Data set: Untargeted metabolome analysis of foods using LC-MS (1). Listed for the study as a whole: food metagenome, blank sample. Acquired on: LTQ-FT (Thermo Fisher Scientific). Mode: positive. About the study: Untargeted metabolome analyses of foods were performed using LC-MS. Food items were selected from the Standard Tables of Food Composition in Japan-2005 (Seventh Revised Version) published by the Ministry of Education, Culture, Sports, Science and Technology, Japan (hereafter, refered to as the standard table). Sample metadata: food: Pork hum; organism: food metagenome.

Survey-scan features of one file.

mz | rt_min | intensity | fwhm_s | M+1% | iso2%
523.305 | 44.67 | 9.1e4 | 25 | - | -
675.747 | 44.67 | 6.1e4 | 40 | - | -
1190.914 | 44.76 | 2.0e5 | 15 | - | -
1001.540 | 44.76 | 1.6e5 | 20 | - | -
584.359 | 44.76 | 1.3e5 | 20 | - | -
858.459 | 44.76 | 9.6e4 | 35 | - | -
775.741 | 44.76 | 9.3e4 | 35 | - | -
1119.593 | 44.84 | 8.4e4 | 40 | - | -
776.339 | 44.84 | 8.1e4 | 30 | - | -
775.939 | 44.93 | 1.1e5 | 40 | - | -
776.147 | 44.93 | 9.2e4 | 40 | - | -
992.554 | 44.93 | 9.2e4 | 40 | - | -
846.071 | 44.93 | 4.6e4 | 35 | - | -
1203.912 | 45.00 | 2.2e5 | 24 | - | -
545.317 | 45.00 | 1.7e5 | 24 | 39 | -
1080.582 | 45.00 | 8.8e4 | 54 | - | -
870.807 | 45.00 | 8.6e4 | 40 | - | -
554.333 | 45.00 | 6.8e4 | 19 | - | -
870.480 | 45.08 | 1.9e5 | 19 | - | -
870.319 | 45.08 | 1.5e5 | 24 | 123 | -
794.436 | 45.08 | 1.2e5 | 40 | 84 | -
1120.592 | 45.08 | 6.5e4 | 24 | - | -
1038.538 | 45.17 | 1.5e5 | 20 | - | -
1002.558 | 45.17 | 3.6e4 | 29 | - | -
886.990 | 45.25 | 1.9e5 | 19 | - | -
1078.552 | 45.25 | 1.2e5 | 25 | - | -
673.216 | 45.25 | 7.2e4 | 95 | - | -
639.377 | 45.25 | 5.5e4 | 24 | - | -
941.521 | 45.33 | 2.4e5 | 24 | - | -
884.482 | 45.33 | 2.3e5 | 29 | 85 | -
895.483 | 45.33 | 1.8e5 | 19 | - | -
889.793 | 45.33 | 1.6e5 | 19 | - | -
887.162 | 45.33 | 1.3e5 | 19 | - | -
760.427 | 45.33 | 1.2e5 | 24 | - | -
941.123 | 45.33 | 1.2e5 | 24 | - | -
836.461 | 45.33 | 8.0e4 | 59 | - | -
567.331 | 45.41 | 1.6e5 | 24 | 67 | -
1096.174 | 45.41 | 1.6e5 | 14 | - | -
616.176 | 45.41 | 9.0e4 | 29 | - | -
575.844 | 45.41 | 8.9e4 | 20 | - | -
